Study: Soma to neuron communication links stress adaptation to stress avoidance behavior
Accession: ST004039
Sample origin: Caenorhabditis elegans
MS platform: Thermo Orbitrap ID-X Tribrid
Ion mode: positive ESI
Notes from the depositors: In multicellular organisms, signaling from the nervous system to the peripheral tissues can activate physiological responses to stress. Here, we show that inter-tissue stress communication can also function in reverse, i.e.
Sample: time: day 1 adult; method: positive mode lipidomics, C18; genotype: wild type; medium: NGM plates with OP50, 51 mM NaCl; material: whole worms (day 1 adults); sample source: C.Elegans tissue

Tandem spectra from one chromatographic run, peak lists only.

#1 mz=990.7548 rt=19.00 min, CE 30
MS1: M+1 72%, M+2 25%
Top (>70%): 113.9751	230.9847	518.7931	623.3059	912.0579.

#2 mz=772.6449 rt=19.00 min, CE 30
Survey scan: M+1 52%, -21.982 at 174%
Top (>70%): 88.1120	95.0855	184.0737	453.3912	479.4110. High (30-70%): 81.0700	83.0857	91.0542	93.0355	109.1009	123.1162	135.1167	161.1333	173.1334.

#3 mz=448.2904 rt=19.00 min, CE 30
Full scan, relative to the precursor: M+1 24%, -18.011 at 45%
Top (>70%): 88.1119. Mid (10-30%): 287.9449. Low (<10%): 90.9958	102.1273.

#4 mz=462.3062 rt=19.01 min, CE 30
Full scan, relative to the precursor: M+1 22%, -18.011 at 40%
Top (>70%): 88.1119. High (30-70%): 102.1280. Mid (10-30%): 180.9207	205.2269.

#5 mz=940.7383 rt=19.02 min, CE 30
Top (>70%): 111.0671	218.9188	285.5041	301.6405	484.1224.

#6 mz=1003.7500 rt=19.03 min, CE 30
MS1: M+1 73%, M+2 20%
Top (>70%): 184.8885	339.1930.

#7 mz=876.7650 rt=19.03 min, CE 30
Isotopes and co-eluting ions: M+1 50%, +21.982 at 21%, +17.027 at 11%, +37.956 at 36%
Top (>70%): 184.0733	561.4888. High (30-70%): 95.0854	135.1171	562.4914	563.4934	573.4885	599.5102. Mid (10-30%): 121.1009	275.0188	291.2412	587.4972.

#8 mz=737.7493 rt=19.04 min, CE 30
Top (>70%): 88.1120. Mid (10-30%): 82.0088	124.6733	125.6265	259.6829. Low (<10%): 110.4526	208.6096	225.5442	710.9862.

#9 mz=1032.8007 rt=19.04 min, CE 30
Top (>70%): 310.3116	625.5226. High (30-70%): 156.3889.

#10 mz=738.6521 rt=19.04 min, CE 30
Top (>70%): 88.1120. Mid (10-30%): 191.2365	265.0497	276.8498.

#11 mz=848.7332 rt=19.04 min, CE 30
Top (>70%): 93.0700	95.0857	109.1016	121.1016	184.0742. High (30-70%): 91.0541	111.1176	119.0856	131.0856	133.1017	140.0020	159.1172	335.2574	589.5193.

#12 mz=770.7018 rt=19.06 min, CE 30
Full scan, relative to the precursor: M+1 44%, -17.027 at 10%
Top (>70%): 88.1119. Mid (10-30%): 113.0595	184.0732. Low (<10%): 236.9369.

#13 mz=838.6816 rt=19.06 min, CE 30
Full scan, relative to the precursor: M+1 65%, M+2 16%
Top (>70%): 95.0852	294.6522	534.4473.

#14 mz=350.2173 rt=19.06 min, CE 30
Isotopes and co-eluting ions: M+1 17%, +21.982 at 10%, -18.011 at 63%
Top (>70%): 72.7013	84.7298	177.6936	197.4702	205.9808.

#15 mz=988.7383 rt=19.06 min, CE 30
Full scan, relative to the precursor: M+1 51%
Top (>70%): 119.9873	249.1538	321.0702	344.9654	526.4810	664.6974	755.3324.

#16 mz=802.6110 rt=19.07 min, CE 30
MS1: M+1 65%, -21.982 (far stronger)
Top (>70%): 802.6104. Low (<10%): 184.0735	787.5830.

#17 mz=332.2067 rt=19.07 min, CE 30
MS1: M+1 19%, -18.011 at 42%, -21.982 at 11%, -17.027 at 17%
Top (>70%): 88.1122. High (30-70%): 52.2463	73.6389	306.1299.

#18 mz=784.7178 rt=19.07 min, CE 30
Top (>70%): 102.1278	182.0808	183.0857	519.4377.

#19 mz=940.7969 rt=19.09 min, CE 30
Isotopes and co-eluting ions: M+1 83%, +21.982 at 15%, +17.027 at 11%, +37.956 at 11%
Top (>70%): 121.1008	601.5245	623.5004. High (30-70%): 109.1010	119.0857	119.9310	145.1017	287.2366	312.8704	342.0911	504.8821	582.2830	599.0684	625.5252.

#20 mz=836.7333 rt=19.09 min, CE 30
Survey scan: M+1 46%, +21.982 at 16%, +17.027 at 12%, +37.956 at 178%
Top (>70%): 95.0855	517.4266	523.4717	533.4567. High (30-70%): 93.0698	109.1015	121.1015	123.1163	135.1172	161.1334	163.1481	541.4296	562.0889	575.5009.

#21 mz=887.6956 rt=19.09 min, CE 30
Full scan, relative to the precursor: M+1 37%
Top (>70%): 184.0738. High (30-70%): 93.0699	95.0853	105.0703	117.0697	119.0858	121.1013	131.0857	133.1012	173.1322	185.1330	201.1639. Mid (10-30%): 109.1017.

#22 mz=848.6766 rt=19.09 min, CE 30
Top (>70%): 184.0746. High (30-70%): 91.0546	95.0857	121.1013	313.2406	529.4215	535.4737	552.1984	563.4726	775.2970	842.3425.

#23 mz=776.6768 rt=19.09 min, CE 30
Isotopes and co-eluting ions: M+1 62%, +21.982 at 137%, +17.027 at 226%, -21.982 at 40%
Top (>70%): 776.6796. High (30-70%): 184.0735. Mid (10-30%): 85.8629	143.1378	223.1521.

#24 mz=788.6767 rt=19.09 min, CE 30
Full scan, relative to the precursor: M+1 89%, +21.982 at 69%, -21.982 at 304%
Top (>70%): 184.0734. High (30-70%): 88.1115. Mid (10-30%): 127.9316	157.0373.

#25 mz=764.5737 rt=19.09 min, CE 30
Top (>70%): 102.1274. Low (<10%): 122.8313	378.9150	443.1188.

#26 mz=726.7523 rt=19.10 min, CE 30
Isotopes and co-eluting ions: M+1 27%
Top (>70%): 88.1119. Mid (10-30%): 423.3465	445.3286	579.8615	603.5337.

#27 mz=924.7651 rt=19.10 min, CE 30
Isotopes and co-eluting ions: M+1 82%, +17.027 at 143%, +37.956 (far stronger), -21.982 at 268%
Top (>70%): 121.1009	184.0746	191.9288	279.2355. High (30-70%): 107.0858	126.9609	149.8463	158.1222.

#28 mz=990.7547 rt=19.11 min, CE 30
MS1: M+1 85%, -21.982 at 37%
Top (>70%): 333.4143	540.8329.

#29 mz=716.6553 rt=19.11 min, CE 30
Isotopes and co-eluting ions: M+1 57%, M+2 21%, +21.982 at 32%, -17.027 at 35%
Top (>70%): 89.0596	133.0856. High (30-70%): 95.9831	478.5809.

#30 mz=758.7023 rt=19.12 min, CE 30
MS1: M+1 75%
Top (>70%): 88.1120. Mid (10-30%): 102.1276	468.5127	681.2079.

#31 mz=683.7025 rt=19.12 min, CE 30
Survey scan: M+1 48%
Top (>70%): 665.6638. High (30-70%): 251.2570. Mid (10-30%): 123.1173	250.2523	252.2609	268.2643	278.2846	285.2205	286.2730	297.2946	425.3679	509.4547	647.6522	664.6665.

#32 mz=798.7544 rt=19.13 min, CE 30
Top (>70%): 95.0855	505.4264. High (30-70%): 91.0542	105.0701	109.1014	119.0856	121.1010	149.1324	159.1170	161.1335	479.4051	541.4290	597.4853	640.5823.

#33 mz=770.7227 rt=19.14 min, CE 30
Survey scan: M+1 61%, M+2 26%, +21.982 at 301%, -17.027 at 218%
Top (>70%): 88.1119	113.0600. High (30-70%): 82.9188	89.1169	95.0484	663.2112. Mid (10-30%): 184.0749	384.9568.

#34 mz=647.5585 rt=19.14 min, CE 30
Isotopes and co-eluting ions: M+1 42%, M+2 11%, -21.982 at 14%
Top (>70%): 647.5642. Mid (10-30%): 251.2565. Low (<10%): 71.9513	88.1120	107.0854	226.0279	250.2535	292.8597	441.2951	536.0698	588.3726.

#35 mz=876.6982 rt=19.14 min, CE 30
Top (>70%): 95.0856	109.1009. High (30-70%): 121.1009	123.1171	135.1170	149.1314	161.1335	184.0740	201.1646	559.4716	561.4860	563.5068	573.4897	575.5003.

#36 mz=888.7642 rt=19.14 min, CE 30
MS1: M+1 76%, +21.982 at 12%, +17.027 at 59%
Top (>70%): 184.0737	575.5098. High (30-70%): 95.0856	135.1164	426.7147	766.8505	791.3335.

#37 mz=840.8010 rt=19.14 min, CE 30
Top (>70%): 88.1120. High (30-70%): 106.8353. Mid (10-30%): 172.7320	505.7123.

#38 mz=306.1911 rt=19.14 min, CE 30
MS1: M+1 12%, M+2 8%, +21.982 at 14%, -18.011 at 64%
Top (>70%): 130.5449	211.7479.

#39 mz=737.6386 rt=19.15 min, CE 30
Top (>70%): 88.1119. Low (<10%): 99.0564	250.2524	256.0247	300.7443.

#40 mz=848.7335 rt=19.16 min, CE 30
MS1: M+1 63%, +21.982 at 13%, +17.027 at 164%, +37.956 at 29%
Top (>70%): 95.0853	535.4742. High (30-70%): 121.1011	325.2734	367.3562	563.4679	589.5193. Mid (10-30%): 97.1013	109.1011.

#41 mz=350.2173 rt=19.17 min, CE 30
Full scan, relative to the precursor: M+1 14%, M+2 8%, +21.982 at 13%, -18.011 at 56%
Top (>70%): 50.2177	55.3479	61.7408	168.7136	177.1194	221.0396	298.9785.

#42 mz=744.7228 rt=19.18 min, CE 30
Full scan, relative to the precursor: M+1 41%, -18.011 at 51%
Top (>70%): 88.1119. Low (<10%): 106.4738	106.5176	410.7445	642.1452.

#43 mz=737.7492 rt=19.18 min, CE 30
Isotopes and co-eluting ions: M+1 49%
Top (>70%): 88.1120. Low (<10%): 95.0857	576.5139	590.5262.

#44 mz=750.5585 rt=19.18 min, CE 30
Top (>70%): 88.1119. Low (<10%): 81.0697	413.9514	424.3521	425.3594	450.3653	486.3488	506.4329	630.5516	631.5587.

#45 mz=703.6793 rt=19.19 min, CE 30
Top (>70%): 89.0596	133.0860. High (30-70%): 97.9666	389.2631	400.1048	500.4172.

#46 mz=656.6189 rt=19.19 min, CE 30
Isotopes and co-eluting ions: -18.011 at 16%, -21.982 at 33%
Top (>70%): 95.0856. High (30-70%): 86.0732	109.1005	152.0418	311.9982.

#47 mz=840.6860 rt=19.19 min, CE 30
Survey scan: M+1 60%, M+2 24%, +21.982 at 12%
Top (>70%): 196.3562.

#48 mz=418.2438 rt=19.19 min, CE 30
Top (>70%): 88.1119. High (30-70%): 59.0602. Mid (10-30%): 102.1279	384.1410.

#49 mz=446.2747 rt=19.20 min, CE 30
Top (>70%): 88.1119. High (30-70%): 102.1275. Mid (10-30%): 87.0722	309.0677.

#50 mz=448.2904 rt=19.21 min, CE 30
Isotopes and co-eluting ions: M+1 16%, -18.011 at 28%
Top (>70%): 88.1119. Mid (10-30%): 59.0602	102.1281. Low (<10%): 115.8940.

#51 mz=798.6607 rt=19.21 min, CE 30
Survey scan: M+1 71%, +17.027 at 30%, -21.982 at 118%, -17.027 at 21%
Top (>70%): 93.0699	95.0856	135.1167	184.0737	533.4557	555.4456. High (30-70%): 87.0473.

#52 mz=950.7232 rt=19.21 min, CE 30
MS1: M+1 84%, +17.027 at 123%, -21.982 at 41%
Top (>70%): 105.0697	117.0701	119.0856	131.0854	147.1175	201.1643. High (30-70%): 107.0852	129.0711	133.1016	145.1017	184.0734	209.9257	611.4888	643.4775.

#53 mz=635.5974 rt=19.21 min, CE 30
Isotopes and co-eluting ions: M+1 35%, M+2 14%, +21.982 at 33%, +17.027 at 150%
Top (>70%): 365.3061. High (30-70%): 88.1117	251.2528	507.5345.

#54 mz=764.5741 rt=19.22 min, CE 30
Top (>70%): 102.1274. Low (<10%): 98.7687	158.7735	174.6828	178.2919	351.5977	409.2482	500.1222.

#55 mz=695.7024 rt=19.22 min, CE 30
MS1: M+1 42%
Top (>70%): 95.0853	411.3463	423.3479	563.5017. High (30-70%): 97.1013	278.2840	297.2987	338.2764	383.3134	409.3332	410.9900	577.5181.

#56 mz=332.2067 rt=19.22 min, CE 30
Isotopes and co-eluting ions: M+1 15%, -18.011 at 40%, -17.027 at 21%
Top (>70%): 88.1120. High (30-70%): 63.9476	75.6095	90.9666	95.7927	176.6779	232.3000. Mid (10-30%): 50.6022	63.8251	77.1374	80.7318	93.8238.

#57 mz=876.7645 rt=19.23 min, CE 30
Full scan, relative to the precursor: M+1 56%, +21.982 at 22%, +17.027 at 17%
Top (>70%): 573.4893	589.5187. High (30-70%): 95.0853	109.1013	119.0855	131.0865	135.1172	149.1325	161.1325	161.8540	559.4769	563.4970	575.5029	587.5154.

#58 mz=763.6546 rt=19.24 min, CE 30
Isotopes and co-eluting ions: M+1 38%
Top (>70%): 102.1275. Mid (10-30%): 128.1591	140.1074	246.2721.

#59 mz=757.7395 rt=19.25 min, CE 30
Top (>70%): 119.0852	121.8697	124.9551	227.9410	510.9844.

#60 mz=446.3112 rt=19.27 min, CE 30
Top (>70%): 88.1119. Mid (10-30%): 53.3368	57.4448	57.8911	102.1275	204.3993	351.5551.

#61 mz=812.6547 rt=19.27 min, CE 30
Top (>70%): 95.0849	121.1010	569.4589. High (30-70%): 93.0700	107.0852	109.1014	123.1165	135.1171	150.8644	197.0806	319.7701	491.4115	633.3695.

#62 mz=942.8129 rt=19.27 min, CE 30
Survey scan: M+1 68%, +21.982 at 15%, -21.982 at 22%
Top (>70%): 641.4526. High (30-70%): 665.4565. Mid (10-30%): 102.1280	107.0865	121.1016.

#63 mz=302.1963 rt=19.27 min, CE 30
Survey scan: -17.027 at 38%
Top (>70%): 120.4093	138.6810	153.4437	283.6142.

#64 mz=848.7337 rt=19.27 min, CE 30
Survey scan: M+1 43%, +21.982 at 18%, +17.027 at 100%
Top (>70%): 589.5157. High (30-70%): 563.4693	617.5461. Mid (10-30%): 534.5024	561.4763.

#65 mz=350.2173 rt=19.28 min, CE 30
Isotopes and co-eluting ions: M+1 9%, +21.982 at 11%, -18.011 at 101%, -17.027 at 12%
Top (>70%): 105.3140	123.3522. High (30-70%): 71.4576.

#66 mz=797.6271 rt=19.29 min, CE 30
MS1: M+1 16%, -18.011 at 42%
Top (>70%): 797.6320. High (30-70%): 95.0857	121.1010	479.4166. Mid (10-30%): 166.9084	174.9926	196.0609.

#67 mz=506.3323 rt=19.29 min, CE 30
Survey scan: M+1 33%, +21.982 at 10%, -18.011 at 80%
Top (>70%): 88.1119. Mid (10-30%): 59.7686	80.0784	98.3541.

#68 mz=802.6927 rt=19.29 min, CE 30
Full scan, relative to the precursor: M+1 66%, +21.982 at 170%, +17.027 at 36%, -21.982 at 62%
Top (>70%): 184.0752. High (30-70%): 186.3841	189.6543	209.2447	227.4904	323.6000.

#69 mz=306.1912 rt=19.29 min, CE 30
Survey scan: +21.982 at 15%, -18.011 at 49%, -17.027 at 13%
Top (>70%): 52.2406	200.9158	211.9905	286.4204.

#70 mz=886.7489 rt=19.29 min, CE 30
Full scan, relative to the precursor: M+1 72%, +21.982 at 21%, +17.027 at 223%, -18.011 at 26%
Top (>70%): 184.0732. Mid (10-30%): 549.4879. Low (<10%): 193.9087	199.0245	418.4038.

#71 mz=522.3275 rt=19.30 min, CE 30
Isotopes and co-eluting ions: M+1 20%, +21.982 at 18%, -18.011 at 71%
Top (>70%): 88.1118. High (30-70%): 102.1273. Mid (10-30%): 81.6991	256.3501	384.5461.

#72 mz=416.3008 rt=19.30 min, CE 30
Top (>70%): 88.1119. Mid (10-30%): 102.1272	119.0858	196.0961.

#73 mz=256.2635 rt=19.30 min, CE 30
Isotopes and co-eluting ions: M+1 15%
Top (>70%): 256.2633. Mid (10-30%): 72.2885	88.4109	99.8043	135.5261	138.2290.

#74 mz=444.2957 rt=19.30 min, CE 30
Top (>70%): 88.1119. High (30-70%): 102.1278. Mid (10-30%): 128.8873	427.8146.

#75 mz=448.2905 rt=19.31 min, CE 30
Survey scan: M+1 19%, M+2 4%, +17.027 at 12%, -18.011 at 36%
Top (>70%): 88.1120. Mid (10-30%): 58.3778	82.7213	102.1278. Low (<10%): 54.6348	123.1144	311.4128.

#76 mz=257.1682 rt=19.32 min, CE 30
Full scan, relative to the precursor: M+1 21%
Top (>70%): 257.1683. Mid (10-30%): 148.0833	242.1696.

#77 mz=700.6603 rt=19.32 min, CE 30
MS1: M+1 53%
Top (>70%): 81.0700	95.0856	109.1012	135.1167	305.2471. High (30-70%): 83.0853	97.1010	111.1163	121.1014	123.1171	287.2350	376.6961	441.3875	525.4839.

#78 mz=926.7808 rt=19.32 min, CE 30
Top (>70%): 184.0744. High (30-70%): 135.1170	139.8807	464.1755.

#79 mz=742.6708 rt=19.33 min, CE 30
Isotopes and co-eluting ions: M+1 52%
Top (>70%): 88.1119	385.6015. High (30-70%): 184.9570	237.6907.

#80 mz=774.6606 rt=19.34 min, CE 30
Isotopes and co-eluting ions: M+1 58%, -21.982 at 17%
Top (>70%): 95.0856	479.4109. High (30-70%): 93.0696	121.1011	123.1169	135.1170	160.8455	163.1481	184.0733	453.3894	474.0670	475.3782	507.4418	531.4418.

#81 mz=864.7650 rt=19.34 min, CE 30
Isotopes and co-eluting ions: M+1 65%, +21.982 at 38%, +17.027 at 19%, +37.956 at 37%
Top (>70%): 95.0853	549.4844	561.4879. High (30-70%): 91.0542	109.1015	131.0851	161.1331	188.1810	351.2894	503.5223	550.4935	551.4995	639.9985	666.6345.

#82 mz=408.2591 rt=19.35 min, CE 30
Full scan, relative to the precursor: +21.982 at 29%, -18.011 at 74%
Top (>70%): 69.9917	88.1119	115.0767	133.0865	135.1051	247.1912.

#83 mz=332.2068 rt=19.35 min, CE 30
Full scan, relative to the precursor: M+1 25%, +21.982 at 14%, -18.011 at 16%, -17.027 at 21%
Top (>70%): 88.1123. High (30-70%): 75.0167	174.9778	207.1269.

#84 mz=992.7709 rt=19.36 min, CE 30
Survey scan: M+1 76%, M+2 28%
Top (>70%): 141.9155	146.8378	181.1165	481.1311	630.8336	715.1618	748.5917.

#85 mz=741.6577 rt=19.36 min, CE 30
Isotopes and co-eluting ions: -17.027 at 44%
Top (>70%): 88.1122	164.1848.

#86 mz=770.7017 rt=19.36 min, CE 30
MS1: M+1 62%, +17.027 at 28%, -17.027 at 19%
Top (>70%): 88.1119. Mid (10-30%): 184.0715	606.6328	705.3765.

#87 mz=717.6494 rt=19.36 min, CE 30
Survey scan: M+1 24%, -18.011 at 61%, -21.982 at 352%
Top (>70%): 717.6563. Low (<10%): 88.1123	121.1011	270.0273.

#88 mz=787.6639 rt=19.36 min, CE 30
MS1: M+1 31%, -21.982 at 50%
Top (>70%): 88.1120	184.0738. High (30-70%): 83.0862	89.1153	95.0857	109.1011	261.2107	408.2275	767.8059.

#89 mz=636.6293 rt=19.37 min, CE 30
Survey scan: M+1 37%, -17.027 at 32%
Top (>70%): 88.1122. High (30-70%): 83.9112	97.0382	125.0414	177.8549	353.1427	622.6929.

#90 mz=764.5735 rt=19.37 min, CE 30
Top (>70%): 102.1275. Low (<10%): 107.8582	121.1013.

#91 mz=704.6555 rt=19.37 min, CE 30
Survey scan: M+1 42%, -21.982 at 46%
Top (>70%): 88.1114	100.0920	224.7935	505.6798	573.8074.
